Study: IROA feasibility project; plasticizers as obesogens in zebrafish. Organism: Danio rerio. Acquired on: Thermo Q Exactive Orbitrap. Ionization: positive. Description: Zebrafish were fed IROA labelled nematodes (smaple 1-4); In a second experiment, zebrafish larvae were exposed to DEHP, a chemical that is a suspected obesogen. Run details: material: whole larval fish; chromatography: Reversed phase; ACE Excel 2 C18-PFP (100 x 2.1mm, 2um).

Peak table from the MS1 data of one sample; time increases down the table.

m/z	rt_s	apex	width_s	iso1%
140.057	4	3.0e5	1	-
246.861	4	2.3e5	1	-
138.041	4	1.5e5	1	-
85.051	4	1.5e5	1	-
125.082	4	1.1e5	1	-
87.066	4	1.1e5	1	-
326.919	4	2.4e5	1	-
121.966	4	2.1e5	1	-
156.985	4	1.4e5	1	-
92.503	4	1.1e5	1	-
86.006	4	9.3e4	1	-
125.071	4	1.6e5	1	-
104.512	4	1.4e5	1	-
302.916	4	1.4e5	1	-
88.004	4	9.9e4	1	-
209.945	4	7.8e4	1	-
130.097	4	5.8e4	1	-
78.498	4	4.9e4	1	-
132.531	4	2.9e5	1	-
91.006	4	2.8e5	1	-
78.501	4	2.4e5	1	-
213.982	4	2.1e5	1	-
119.523	4	2.1e5	1	-
318.885	4	1.7e5	1	-
147.476	4	1.7e5	1	-
116.107	4	1.5e5	1	-
330.916	4	1.4e5	1	-
92.006	4	1.1e5	2	-
70.991	4	1.1e5	1	-
97.076	4	1.0e5	2	-
196.017	4	5.0e4	1	-
118.028	4	4.6e4	1	-
158.972	4	3.1e5	2	-
234.956	4	2.9e5	1	-
168.988	4	2.8e5	1	-
113.518	4	2.8e5	1	-
102.509	4	2.6e5	1	-
136.468	4	2.6e5	1	-
145.971	4	2.6e5	1	-
163.490	4	2.5e5	1	-
193.929	4	2.4e5	1	-
79.996	4	2.4e5	1	-
143.039	4	2.3e5	7	-
226.012	4	2.3e5	1	-
185.982	4	2.2e5	1	-
142.991	4	2.1e5	1	-
130.533	4	2.0e5	1	-
114.964	4	2.0e5	1	-
201.990	4	2.0e5	1	-
119.025	4	2.0e5	1	-
117.959	4	1.9e5	1	-
138.980	4	1.9e5	1	-
157.973	4	1.8e5	1	-
129.979	4	1.7e5	1	-
96.515	4	1.7e5	1	-
108.015	4	1.7e5	1	-
72.081	4	1.6e5	1	-
161.969	4	1.6e5	29	-
138.495	4	1.6e5	1	-
160.964	4	1.6e5	1	-
312.941	4	1.5e5	1	-
190.979	4	3.9e4	2	-
147.970	4	2.5e5	1	-
116.070	4	9.0e4	30	-
84.064	4	8.6e4	1	-
161.003	4	6.3e4	11	-
208.039	4	6.1e4	4	-
149.988	5	1.3e5	1	-
85.076	5	7.9e4	2	-
118.984	5	5.3e4	1	-
195.993	5	1.7e5	3	-
156.966	5	1.5e5	12	-
169.998	5	1.3e5	3	-
167.998	5	1.3e5	2	-
128.971	5	1.1e5	3	-
128.950	5	1.0e5	11	-
226.974	5	8.9e4	3	-
75.055	5	8.3e4	6	-
116.524	5	8.1e4	2	-
129.066	5	7.2e4	9	-
218.984	5	4.6e4	4	-
117.934	5	3.9e4	11	-
126.972	5	1.3e5	3	-
226.951	5	4.6e4	29	-
136.062	5	4.5e4	7	-
184.485	5	4.0e4	5	-
115.050	5	1.0e5	10	-
125.965	5	4.6e4	3	-
134.045	6	9.7e4	33	-
114.073	6	4.2e4	7	-
93.021	7	7.5e4	6	-
84.045	7	6.1e4	18	-
79.006	7	4.4e4	9	-
172.977	7	8.3e4	16	-
152.947	7	5.0e4	29	-
90.521	7	4.2e4	2	-
101.034	8	9.0e4	18	-
113.034	8	6.6e4	29	-
104.045	8	4.1e4	30	-
87.044	9	7.9e4	18	-
